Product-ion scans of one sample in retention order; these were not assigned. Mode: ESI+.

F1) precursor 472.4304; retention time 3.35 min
472.432=78
470.920=3
455.403=3
455.383=4
437.401=13
419.396=17
419.378=4
419.314=3
414.275=17
414.257=6
413.266=84
350.241=4
315.179=7
301.134=5
102.129=100
101.111=3
100.115=10
88.115=3

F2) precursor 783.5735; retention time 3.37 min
783.571=56
765.541=1
723.353=1
425.328=4
413.265=44
393.297=100

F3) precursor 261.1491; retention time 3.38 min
220.103=7
201.062=27
201.024=14
200.051=7
178.063=13
177.078=27
160.042=5
160.033=14
159.042=9
159.030=21
159.005=19
141.010=6
141.000=6
140.001=16
99.978=44
99.012=10
98.976=100
54.989=6

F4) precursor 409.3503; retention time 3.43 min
409.350=100
392.288=84
391.285=2
349.243=2
280.163=11
279.159=4
262.152=3
261.149=1
168.037=6
167.034=14
150.027=49
149.023=90
143.090=1
114.135=1
113.133=3
72.091=1
71.087=4
57.072=2

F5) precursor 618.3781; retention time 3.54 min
618.378=100
583.413=1
577.215=2
559.168=1
531.296=1
441.335=1
413.262=2
228.274=1
228.115=1
88.113=22

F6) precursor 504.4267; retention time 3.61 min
504.427=49
487.287=2
469.352=3
446.376=47
428.363=100
391.288=4
165.092=5
164.084=2
149.025=2
88.113=2
59.064=4

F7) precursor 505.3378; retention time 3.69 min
505.341=100
488.280=4
487.435=2
447.382=39
447.358=5
446.369=6
445.258=3
429.384=2
392.292=9
338.212=7
205.122=4
165.092=2
149.030=7
134.072=2
133.066=2
115.090=1
115.083=3
59.064=18

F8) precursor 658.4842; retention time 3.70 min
658.485=100
641.421=3
598.428=2
598.408=1
459.279=1
459.256=2
459.232=1
317.180=1
268.150=1
221.129=1
177.090=24
133.065=2
100.113=1

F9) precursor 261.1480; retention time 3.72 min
261.150=24
244.158=5
220.062=20
219.084=9
201.059=35
201.029=40
189.107=8
177.073=8
160.037=20
159.997=15
159.032=28
158.995=30
141.005=26
140.003=16
99.981=25
98.977=100
88.114=6
54.986=5

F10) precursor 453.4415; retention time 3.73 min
436.378=24
435.424=30
418.401=35
418.329=6
370.215=17
366.210=6
240.154=13
210.188=13
205.196=17
102.129=3
89.060=11
88.113=8
59.063=100

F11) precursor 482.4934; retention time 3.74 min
482.490=100
465.435=9
465.407=4
465.360=12
447.416=20
441.291=9
429.416=4
429.391=4
429.367=4
422.285=7
419.393=4
328.301=9
328.282=5
283.173=29
133.087=5
121.104=5
89.062=6
88.113=69

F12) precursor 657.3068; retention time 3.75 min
640.416=25
640.390=11
640.296=7
619.407=4
616.186=28
597.422=100
229.130=6
229.123=10
219.168=4

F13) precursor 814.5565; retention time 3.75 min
814.554=100
811.966=1
796.591=1
796.550=13
778.530=1
754.432=1
710.751=1
645.429=1
414.267=1
413.274=1
413.254=1
184.073=11

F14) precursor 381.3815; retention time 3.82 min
381.384=100
364.306=5
363.315=8
339.201=11
336.328=6
319.299=4
298.190=7
296.199=6
280.175=5
280.166=3
279.099=7
260.959=5
239.131=4
214.949=4
172.940=4
102.125=9
88.111=5
84.083=6

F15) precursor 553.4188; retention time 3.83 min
553.421=100
535.464=7
535.420=2
518.427=4
517.470=3
517.457=3
499.453=4
493.349=1
493.245=1
493.230=1
489.451=2
475.359=1
475.338=3
377.198=1
111.121=1
102.127=2
88.115=2
59.063=8

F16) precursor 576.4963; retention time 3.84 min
576.491=100
559.469=88
558.443=1
541.463=11
523.450=5
447.346=3
389.349=2
375.327=2
305.245=1
279.232=50
261.218=2
223.169=3
209.153=1
195.140=2
173.132=2
137.132=3
123.116=2
95.086=2

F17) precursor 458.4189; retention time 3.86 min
458.415=100
441.330=22
440.389=2
423.367=7
417.265=3
398.292=78
397.305=13
391.346=5
381.290=9
371.201=2
299.165=3
286.173=13
285.163=6
174.045=3
173.044=11
159.062=2
88.114=99
88.079=2

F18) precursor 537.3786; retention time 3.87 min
537.382=96
520.437=7
520.416=5
519.374=6
502.429=8
477.302=13
475.098=3
450.263=3
436.274=3
416.969=3
403.305=97
385.296=100
239.232=4
147.064=11
129.053=13
119.090=4
111.047=10
88.115=3

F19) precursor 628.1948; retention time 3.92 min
628.193=82
611.299=7
611.277=6
611.170=7
593.159=13
569.321=5
445.118=26
429.088=14
414.268=7
371.103=100
355.070=75
341.018=17
297.084=7
281.052=17
266.999=16
241.074=4
223.063=23
207.033=6

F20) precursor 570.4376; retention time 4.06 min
570.435=100
553.480=10
535.468=6
517.461=8
507.475=2
499.449=2
489.467=8
471.459=1
413.267=1
385.207=2
371.208=7
281.248=1
263.236=1
255.234=1
180.148=1
177.091=39
133.086=1
133.064=3

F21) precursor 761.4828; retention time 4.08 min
761.483=100
744.454=11
688.397=4
632.330=2
576.272=1
219.174=84
203.143=2
179.107=4

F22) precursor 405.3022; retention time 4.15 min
405.307=94
388.349=27
388.329=17
370.325=13
322.229=27
322.173=15
305.239=9
293.169=6
286.285=9
275.160=11
268.274=11
167.027=7
149.021=100
127.149=6
86.068=12
85.066=11
84.078=9
71.090=12

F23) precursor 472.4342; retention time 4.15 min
437.415=9
437.354=15
414.274=48
414.254=12
413.270=66
413.254=30
412.376=6
412.306=4
412.278=18
409.400=23
370.255=5
354.241=3
353.247=24
352.259=66
351.258=21
102.130=100
100.114=4
73.031=2

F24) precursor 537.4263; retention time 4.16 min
502.425=11
477.346=100
477.306=11
477.252=100
451.297=32
442.121=11
433.313=74
433.285=32
417.288=57
403.272=41
391.241=20
386.306=10
282.050=26
137.095=12
88.111=21
86.043=14
85.033=9
59.064=71

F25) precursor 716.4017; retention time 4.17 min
716.402=100
699.572=3
699.369=65
699.323=2
656.367=3
617.177=8
601.513=4
573.402=6
565.292=26
563.291=12
497.216=9
431.229=13
417.232=3
411.200=4
391.289=3
285.157=5
269.118=4
119.085=15

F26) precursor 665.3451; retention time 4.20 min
665.348=100
605.452=2
603.428=9
545.254=4
531.271=2
441.192=7
429.190=9
413.201=4
411.179=11
397.202=3
369.220=2
307.115=4
279.125=7
243.107=2
237.164=24
235.151=5
133.064=14
119.086=13

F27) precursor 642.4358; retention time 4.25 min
642.436=100
625.409=95
607.407=1
606.457=1
604.439=2
582.452=1
505.321=2
491.336=72
489.318=1
473.327=29
413.266=1
357.264=48
339.251=3
251.184=1
211.206=17
135.081=2
129.055=2
119.086=18

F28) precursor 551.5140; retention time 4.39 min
551.507=47
534.483=8
534.458=13
533.439=4
516.451=10
515.446=6
498.439=5
491.285=7
491.251=6
430.377=62
429.373=7
417.323=16
399.314=4
360.324=11
166.095=46
165.091=100
88.112=6
59.063=6

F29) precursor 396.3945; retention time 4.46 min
396.393=69
379.354=1
338.341=16
321.314=1
59.064=100

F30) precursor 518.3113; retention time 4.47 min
518.312=100
483.377=6
458.306=4
458.288=9
420.329=1
417.218=2
376.284=3
360.325=62
180.977=21
100.116=5
88.110=3

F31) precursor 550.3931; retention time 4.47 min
550.394=78
533.457=3
497.436=4
490.260=8
488.286=2
429.368=37
318.112=1
317.110=2
283.204=1
205.122=2
179.108=3
165.089=100
137.096=1

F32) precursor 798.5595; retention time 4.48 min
798.560=56
780.553=13
736.606=1
461.357=1
408.315=3
391.284=100
279.159=8
261.145=3
184.074=5
167.031=7
149.022=20
113.135=2

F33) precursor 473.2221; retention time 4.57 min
473.220=43
417.158=100
387.149=2
361.195=2
361.097=23
305.034=10
287.023=2
229.003=9
225.068=2
215.083=2
210.992=7
165.032=9
159.021=3
147.118=4
147.021=21
129.011=2
117.011=3
57.074=2

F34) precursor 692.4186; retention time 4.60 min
692.416=100
675.486=2
657.358=1
632.229=1
630.436=1
630.404=1
605.336=1
605.310=12
589.322=1
577.516=9
516.141=1
486.292=2
338.346=3
338.329=2
301.132=1
184.076=2
88.114=8
71.062=1

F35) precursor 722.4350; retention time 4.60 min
722.425=100
720.113=1
621.308=12
565.245=1
509.187=1
102.129=35
101.110=1
60.084=1

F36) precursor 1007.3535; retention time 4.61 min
1007.352=100
951.290=21
895.226=32
479.078=3
463.047=1

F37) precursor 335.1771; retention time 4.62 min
335.180=100
295.142=3
283.150=8
281.131=8
279.118=7
277.134=4
271.223=5
271.204=17
256.971=2
228.147=8
223.095=6
223.051=10
215.146=8
210.084=3
205.099=4
205.044=3
149.023=18
57.071=3

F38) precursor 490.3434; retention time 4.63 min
473.312=100
417.256=35
361.195=35
305.133=17
249.070=9
100.114=21
83.089=3

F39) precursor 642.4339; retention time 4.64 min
642.434=2
625.414=2
625.321=100
624.322=4
621.308=2
569.259=11
568.259=5
565.244=1
513.197=11
512.193=9
511.190=3
509.185=2
457.133=2
456.129=3
455.125=1
338.184=1
337.181=1
224.053=1

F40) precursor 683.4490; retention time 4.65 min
623.316=100
622.313=19
621.313=5
567.254=16
566.250=5
511.191=17
510.188=10
509.183=3
455.130=3
454.125=3
337.184=2
336.181=2
335.178=2
280.119=2
279.115=1
272.210=1
224.056=1
223.052=2

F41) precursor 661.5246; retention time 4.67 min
661.524=100
643.514=1
184.073=53
124.999=1

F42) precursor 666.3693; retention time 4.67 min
666.364=100
621.307=86
565.244=7
509.183=10
453.124=2
433.152=2
335.177=2
279.114=1
271.204=1
223.049=1

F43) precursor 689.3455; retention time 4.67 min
689.343=100
647.312=4
629.327=19
628.355=2
628.317=3
627.325=2
621.291=3
591.513=2
184.073=2
177.118=1
69.047=10

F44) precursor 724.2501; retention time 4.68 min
724.254=38
683.229=92
667.196=3
627.161=3
623.314=100
622.312=32
621.315=10
567.252=6
566.266=2
511.182=5
510.189=6
104.136=3
104.069=3
103.132=23
103.089=3
102.129=67

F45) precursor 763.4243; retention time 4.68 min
763.434=100
746.400=2
722.249=5
721.328=8
721.284=3
719.337=2
719.298=6
703.303=45
643.298=7
621.299=12
509.182=1
184.072=3
143.155=94
143.118=65
142.128=3
141.137=2
101.108=2
84.083=3

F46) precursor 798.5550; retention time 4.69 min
798.557=100
780.549=35
770.496=1
738.258=1
719.254=1
643.284=1
639.477=1
622.306=1
621.291=1
391.283=1
184.073=15

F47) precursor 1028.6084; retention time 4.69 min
1028.603=14
638.333=37
621.308=100
565.246=8
509.184=5
391.285=2
335.176=1

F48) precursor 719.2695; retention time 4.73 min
719.273=100
701.554=9
659.255=2
465.344=2
463.324=2
184.073=75
125.000=1
99.093=3

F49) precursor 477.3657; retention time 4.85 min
477.371=100
460.274=3
459.402=2
459.361=1
445.367=5
417.286=1
417.158=27
405.225=2
394.202=2
361.097=8
335.177=12
305.035=2
281.133=1
279.115=7
271.206=5
223.048=3
215.143=1
59.063=29

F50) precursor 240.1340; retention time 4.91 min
240.136=100
223.156=11
223.113=6
205.113=4
198.149=4
198.122=8
198.090=12
180.982=7
177.056=3
164.076=4
157.975=4
157.130=3
155.118=4
153.101=4
127.088=56
114.038=3
86.091=2
85.042=30

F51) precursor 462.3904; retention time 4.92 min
462.397=100
445.368=29
444.395=18
444.375=39
429.091=10
427.367=12
427.351=24
427.246=6
420.360=7
417.364=10
381.347=5
341.017=24
341.002=5
191.114=7
167.067=8
166.088=8
165.090=5
88.117=5

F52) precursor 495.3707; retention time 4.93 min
495.364=82
478.440=2
477.451=3
459.468=7
441.448=2
435.333=6
419.350=100
413.265=92
381.343=2
375.331=2
333.309=2
301.138=3
219.127=2
169.044=2
153.057=19
137.101=2
125.059=7
102.128=6

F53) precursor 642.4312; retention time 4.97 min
642.436=62
625.407=100
625.333=2
625.317=6
601.438=3
519.323=3
505.357=6
505.327=2
385.305=4
385.282=5
313.277=4
119.086=3
105.071=10

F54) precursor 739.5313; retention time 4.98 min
739.532=100
698.531=2
697.533=5
681.557=2
680.459=18
640.405=1
616.404=5
598.507=1
556.469=11
514.458=1
413.267=1
184.070=1
101.108=1

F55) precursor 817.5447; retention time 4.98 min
817.546=100
800.513=15
744.454=10
697.514=1
688.393=26
632.331=13
582.352=5
576.266=5
526.291=5
470.228=8
364.185=3
346.176=1
308.125=2
235.168=1
219.174=23
184.073=1
179.107=10
163.111=4

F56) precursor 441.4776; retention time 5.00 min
441.479=53
423.348=2
383.305=19
102.128=3
100.113=2
88.113=100
59.062=3

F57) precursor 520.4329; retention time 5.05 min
520.436=100
503.404=3
503.323=22
502.499=3
462.265=1
414.262=2
391.199=7
386.300=5
367.286=1
357.254=1
262.255=3
184.072=1
133.084=1
102.130=4
89.064=1
88.113=59
59.065=2

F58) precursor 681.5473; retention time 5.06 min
681.550=100
639.326=1
622.472=30
621.308=14
565.246=2
509.178=2
498.484=14
492.467=1
474.468=2
468.482=1
468.463=1
335.177=1
271.207=1

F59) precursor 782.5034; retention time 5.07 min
782.502=100
764.543=1
720.511=2
698.530=1
697.522=72
684.550=1
682.554=1
638.450=19
617.401=1
616.402=1
514.457=7
184.073=3

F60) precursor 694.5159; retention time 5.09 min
694.518=100
677.475=1
664.986=4
664.964=2
654.416=3
610.408=2
579.533=63
492.494=2
492.475=4
474.470=4
448.777=2
419.240=1
407.251=1
280.264=2
253.249=1
184.076=1
88.112=2
74.099=1

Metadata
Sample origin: Homo sapiens
Study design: Plasma untargeted metabolomics and lipidomics of scleroderma patients at low or high risk of pulmonary arterial hypertension (PAH) compared with healthy controls. High-risk patients underwent catheterization and were classed as normal, borderline or PAH. Blood was drawn at rest and at peak exercise.
Material: plasma
Clinical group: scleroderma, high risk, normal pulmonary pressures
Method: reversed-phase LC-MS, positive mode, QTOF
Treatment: peak exercise
Project: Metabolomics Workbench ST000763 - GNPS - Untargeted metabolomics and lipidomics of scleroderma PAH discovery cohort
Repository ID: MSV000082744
